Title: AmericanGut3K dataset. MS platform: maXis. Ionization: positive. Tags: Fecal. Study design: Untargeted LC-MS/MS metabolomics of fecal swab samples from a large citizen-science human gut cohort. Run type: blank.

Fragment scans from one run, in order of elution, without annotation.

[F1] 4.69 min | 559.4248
++++ > 60 %:
117.091 / 541.394
+++ 25–60 %:
175.133 / 233.175 / 542.399 / 559.425
++ 5–25 %:
115.075 / 234.179 / 291.217 / 349.259

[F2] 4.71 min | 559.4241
++++ > 60 %:
117.091 / 175.133 / 541.394
+++ 25–60 %:
233.174 / 542.398 / 559.424
++ 5–25 %:
118.094 / 176.136 / 291.217 / 349.260

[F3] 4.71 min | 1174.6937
++++ > 60 %:
425.239 / 538.322 / 1174.695
+++ 25–60 %:
212.166 / 443.250 / 556.336 / 669.420 / 770.465 / 963.530 / 1043.594

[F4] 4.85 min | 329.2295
++++ > 60 %:
329.229
+++ 25–60 %:
98.984
++ 5–25 %:
174.990 / 252.998
+ ≤ 5 %:
77.005 / 116.997 / 176.992 / 251.002 / 267.229 / 327.268

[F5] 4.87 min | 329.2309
++++ > 60 %:
329.229
+++ 25–60 %:
98.984
++ 5–25 %:
174.989 / 176.990 / 251.005 / 252.994
+ ≤ 5 %:
95.017 / 116.997 / 187.135 / 327.262

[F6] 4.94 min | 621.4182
++++ > 60 %:
621.418
+++ 25–60 %:
540.007
++ 5–25 %:
245.937 / 289.942 / 331.953 / 393.972 / 455.988 / 475.994 / 477.991 / 558.015

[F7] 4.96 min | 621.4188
++++ > 60 %:
621.419
+ ≤ 5 %:
245.937 / 247.935 / 287.949 / 331.952 / 393.970 / 455.984 / 477.989 / 540.005 / 558.016

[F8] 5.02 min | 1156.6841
++++ > 60 %:
1156.683
+++ 25–60 %:
425.241 / 538.324
++ 5–25 %:
212.166 / 214.084 / 443.252 / 556.335 / 601.357 / 669.422 / 945.527

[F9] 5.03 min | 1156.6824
++++ > 60 %:
1156.684
++ 5–25 %:
212.165 / 425.241 / 443.250 / 488.271 / 538.325 / 556.335 / 601.354 / 669.419 / 945.526

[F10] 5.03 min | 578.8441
++++ > 60 %:
184.169 / 212.165
+++ 25–60 %:
86.096 / 214.084
++ 5–25 %:
145.062 / 167.053 / 213.164 / 281.190 / 488.242 / 577.342

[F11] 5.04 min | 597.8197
++++ > 60 %:
117.091 / 175.133
+++ 25–60 %:
233.174
++ 5–25 %:
99.080 / 115.074 / 118.094 / 176.136 / 291.218 / 349.258 / 597.821

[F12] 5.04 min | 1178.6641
++++ > 60 %:
1178.669
++ 5–25 %:
597.823 / 598.320 / 1157.683 / 1158.691
+ ≤ 5 %:
213.171 / 444.265 / 595.319 / 1065.561 / 1160.657

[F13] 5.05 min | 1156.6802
++++ > 60 %:
1156.683
++ 5–25 %:
212.165 / 425.238 / 443.251 / 538.324 / 556.337 / 601.358 / 669.421 / 945.524 / 946.524

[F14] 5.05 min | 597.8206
++++ > 60 %:
117.091 / 175.132
+++ 25–60 %:
233.174
++ 5–25 %:
99.081 / 115.076 / 159.136 / 291.217 / 597.825
+ ≤ 5 %:
349.255 / 407.304

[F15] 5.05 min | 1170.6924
++++ > 60 %:
1170.702
+++ 25–60 %:
212.164 / 281.187 / 352.223 / 370.233 / 457.263 / 552.341 / 570.352 / 601.349 / 959.549

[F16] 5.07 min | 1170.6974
++++ > 60 %:
1170.697
+++ 25–60 %:
212.162 / 352.223 / 439.255 / 601.353 / 959.536
++ 5–25 %:
457.271 / 555.317 / 683.429 / 960.547

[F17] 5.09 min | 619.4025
++++ > 60 %:
619.404
+++ 25–60 %:
540.005
++ 5–25 %:
245.937 / 247.934 / 289.943 / 351.960 / 393.971 / 413.977 / 477.989 / 558.015

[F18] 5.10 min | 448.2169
++++ > 60 %:
155.071 / 431.187
+++ 25–60 %:
259.118 / 448.217
++ 5–25 %:
156.079 / 173.077 / 241.111 / 345.154 / 432.188 / 446.238

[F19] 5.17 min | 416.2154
++++ > 60 %:
119.085
++ 5–25 %:
120.089 / 135.080 / 416.213
+ ≤ 5 %:
91.054 / 129.054 / 281.139

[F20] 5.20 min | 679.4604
++++ > 60 %:
679.460
++ 5–25 %:
677.449
+ ≤ 5 %:
175.074 / 217.151 / 323.187 / 341.266 / 625.020 / 663.435 / 676.466 / 676.519

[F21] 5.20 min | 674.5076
++++ > 60 %:
674.512
+++ 25–60 %:
117.090
++ 5–25 %:
133.083 / 175.131 / 189.116 / 255.160 / 317.072 / 397.198 / 657.485 / 672.470

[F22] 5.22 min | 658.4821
++++ > 60 %:
117.091 / 175.133
+++ 25–60 %:
233.175 / 291.216
++ 5–25 %:
115.075 / 234.179 / 407.298 / 425.317 / 483.357 / 658.475

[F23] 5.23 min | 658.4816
++++ > 60 %:
117.090 / 175.133
++ 5–25 %:
115.075 / 118.094 / 176.137 / 233.175 / 234.178 / 291.217 / 349.260 / 658.482

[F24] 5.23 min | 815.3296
++++ > 60 %:
815.335
+++ 25–60 %:
811.540
++ 5–25 %:
281.101 / 367.140 / 385.147 / 453.173 / 471.181 / 539.214 / 812.541 / 813.541

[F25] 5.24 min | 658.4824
++++ > 60 %:
117.091 / 175.133
+++ 25–60 %:
233.174
++ 5–25 %:
115.075 / 118.095 / 176.136 / 291.216 / 349.259 / 407.298 / 658.483

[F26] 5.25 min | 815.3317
++++ > 60 %:
815.328
+++ 25–60 %:
367.135 / 811.547 / 812.539
++ 5–25 %:
281.101 / 453.173 / 471.187 / 539.205 / 812.370 / 813.540

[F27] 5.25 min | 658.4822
++++ > 60 %:
117.091 / 175.133
+++ 25–60 %:
233.174
++ 5–25 %:
115.075 / 118.094 / 176.136 / 291.215 / 349.258 / 407.300 / 658.482

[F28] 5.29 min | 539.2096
++++ > 60 %:
539.209
++ 5–25 %:
195.063 / 281.096 / 367.140 / 453.172
+ ≤ 5 %:
115.077 / 149.098 / 282.105 / 368.138 / 464.331

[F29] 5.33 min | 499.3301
++++ > 60 %:
87.044
++ 5–25 %:
145.086 / 203.126 / 457.278
+ ≤ 5 %:
88.045 / 204.129 / 261.166 / 399.238 / 453.305 / 482.296

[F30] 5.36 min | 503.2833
++++ > 60 %:
503.283
++ 5–25 %:
457.275
+ ≤ 5 %:
177.162 / 213.128 / 269.188 / 399.238 / 411.267 / 458.280 / 501.302 / 501.335

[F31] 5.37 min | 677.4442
++++ > 60 %:
677.445
++ 5–25 %:
117.090 / 674.504 / 675.507
+ ≤ 5 %:
115.076 / 175.133 / 233.177 / 333.203 / 343.265 / 657.477

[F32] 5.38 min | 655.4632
++++ > 60 %:
117.092 / 175.132
+++ 25–60 %:
115.075 / 233.174
++ 5–25 %:
101.095 / 173.115 / 291.213 / 327.263 / 349.253 / 407.301

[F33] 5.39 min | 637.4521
++++ > 60 %:
115.076
++ 5–25 %:
117.092 / 173.119 / 175.135 / 198.078 / 231.158 / 289.201 / 321.208 / 325.259 / 635.386

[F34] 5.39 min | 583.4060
++++ > 60 %:
101.060
+++ 25–60 %:
149.023 / 581.198
++ 5–25 %:
87.048 / 102.057 / 206.053 / 217.139 / 223.063 / 233.176 / 558.017

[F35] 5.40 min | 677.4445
++++ > 60 %:
677.445
+ ≤ 5 %:
117.090 / 233.174 / 291.225 / 391.178 / 657.472 / 674.501 / 675.442 / 675.515

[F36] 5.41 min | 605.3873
++++ > 60 %:
605.387
+ ≤ 5 %:
217.102 / 273.107 / 327.269 / 337.236 / 341.264 / 347.183 / 368.260 / 546.389 / 603.227

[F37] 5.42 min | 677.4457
++++ > 60 %:
677.445
+ ≤ 5 %:
117.092 / 281.254 / 657.470 / 674.502 / 675.498

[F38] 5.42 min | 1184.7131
++++ > 60 %:
1184.713
+++ 25–60 %:
240.195 / 488.270 / 566.358 / 945.543
++ 5–25 %:
366.241 / 453.266 / 471.277 / 697.453 / 946.533

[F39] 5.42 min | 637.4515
++++ > 60 %:
115.075
+++ 25–60 %:
117.091 / 231.163
++ 5–25 %:
99.080 / 101.095 / 116.078 / 173.119 / 258.279 / 313.167 / 635.388

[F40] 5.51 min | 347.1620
++++ > 60 %:
347.165
++ 5–25 %:
95.084 / 179.184 / 327.241 / 327.273 / 329.286
+ ≤ 5 %:
326.783 / 328.315 / 330.301 / 345.282

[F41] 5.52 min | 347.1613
++++ > 60 %:
347.163
++ 5–25 %:
77.005 / 95.015 / 109.104 / 135.119 / 327.273 / 327.314 / 328.268 / 329.288 / 345.306

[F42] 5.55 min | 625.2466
++++ > 60 %:
622.029
+++ 25–60 %:
623.031
++ 5–25 %:
540.004 / 625.245
+ ≤ 5 %:
245.937 / 247.933 / 287.948 / 393.970 / 475.992 / 558.016

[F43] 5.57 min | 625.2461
++++ > 60 %:
622.029
+++ 25–60 %:
623.031
++ 5–25 %:
540.007 / 625.247
+ ≤ 5 %:
245.937 / 331.953 / 393.971 / 475.993 / 477.989 / 558.017

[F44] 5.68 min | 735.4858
++++ > 60 %:
735.488
+ ≤ 5 %:
115.074 / 118.098 / 233.177 / 379.256 / 715.515 / 716.518 / 731.548 / 732.538 / 733.539

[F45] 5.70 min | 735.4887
++++ > 60 %:
735.487
+ ≤ 5 %:
115.079 / 117.090 / 175.132 / 234.186 / 237.159 / 587.092 / 731.541 / 732.541 / 733.551

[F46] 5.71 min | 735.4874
++++ > 60 %:
735.487
+ ≤ 5 %:
117.095 / 196.114 / 214.996 / 301.180 / 313.238 / 341.200 / 731.517 / 732.540 / 733.548

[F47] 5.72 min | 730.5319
++++ > 60 %:
730.532
+++ 25–60 %:
115.074 / 117.090
++ 5–25 %:
173.112 / 175.128 / 231.158 / 233.177 / 407.287 / 713.518 / 715.518

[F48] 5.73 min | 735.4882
++++ > 60 %:
735.489
+ ≤ 5 %:
97.024 / 115.075 / 327.277 / 379.190 / 475.257 / 619.416 / 731.502 / 732.529 / 733.536

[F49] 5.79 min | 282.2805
++++ > 60 %:
282.281
+++ 25–60 %:
123.120 / 125.097 / 205.196
++ 5–25 %:
85.029 / 109.063 / 133.100 / 223.212 / 240.239 / 265.218

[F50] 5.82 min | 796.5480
++++ > 60 %:
796.548
+ ≤ 5 %:
792.601

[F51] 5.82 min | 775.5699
++++ > 60 %:
117.091 / 175.133
+++ 25–60 %:
233.174 / 773.563
++ 5–25 %:
115.074 / 176.136 / 234.179 / 291.217 / 349.258 / 407.299

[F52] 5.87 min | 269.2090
++++ > 60 %:
269.209
++ 5–25 %:
95.085 / 141.128 / 253.217
+ ≤ 5 %:
121.100 / 123.118 / 125.133 / 149.128 / 157.123 / 225.218

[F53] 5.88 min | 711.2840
++++ > 60 %:
711.285
++ 5–25 %:
115.075 / 195.059 / 281.100 / 282.105 / 367.137 / 453.173 / 707.459 / 708.458 / 709.468

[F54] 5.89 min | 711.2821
++++ > 60 %:
711.284
++ 5–25 %:
115.075 / 281.096 / 367.135 / 453.172 / 539.211 / 707.462 / 708.455 / 709.472
+ ≤ 5 %:
195.063

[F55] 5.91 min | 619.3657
++++ > 60 %:
619.367
+++ 25–60 %:
245.936 / 540.005
++ 5–25 %:
331.954 / 393.972 / 413.977 / 455.988 / 475.994 / 477.988 / 558.017

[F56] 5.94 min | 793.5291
++++ > 60 %:
793.529
++ 5–25 %:
790.585
+ ≤ 5 %:
99.078 / 117.090 / 118.095 / 175.129 / 233.172 / 774.564 / 789.575 / 791.601

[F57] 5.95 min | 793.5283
++++ > 60 %:
793.529
++ 5–25 %:
789.572 / 790.581
+ ≤ 5 %:
115.075 / 117.086 / 175.132 / 176.139 / 233.173 / 234.185 / 791.596

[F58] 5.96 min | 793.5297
++++ > 60 %:
793.530
++ 5–25 %:
790.585
+ ≤ 5 %:
115.074 / 117.091 / 118.092 / 175.131 / 292.218 / 773.591 / 789.575 / 791.590

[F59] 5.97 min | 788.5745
++++ > 60 %:
788.571
++ 5–25 %:
115.076 / 117.091 / 175.134
+ ≤ 5 %:
99.080 / 233.174 / 397.291 / 713.508 / 771.553 / 772.553

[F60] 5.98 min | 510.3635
++++ > 60 %:
510.363
+++ 25–60 %:
99.080 / 157.118
++ 5–25 %:
87.041 / 101.095 / 115.078 / 158.127 / 203.154 / 215.161 / 507.289
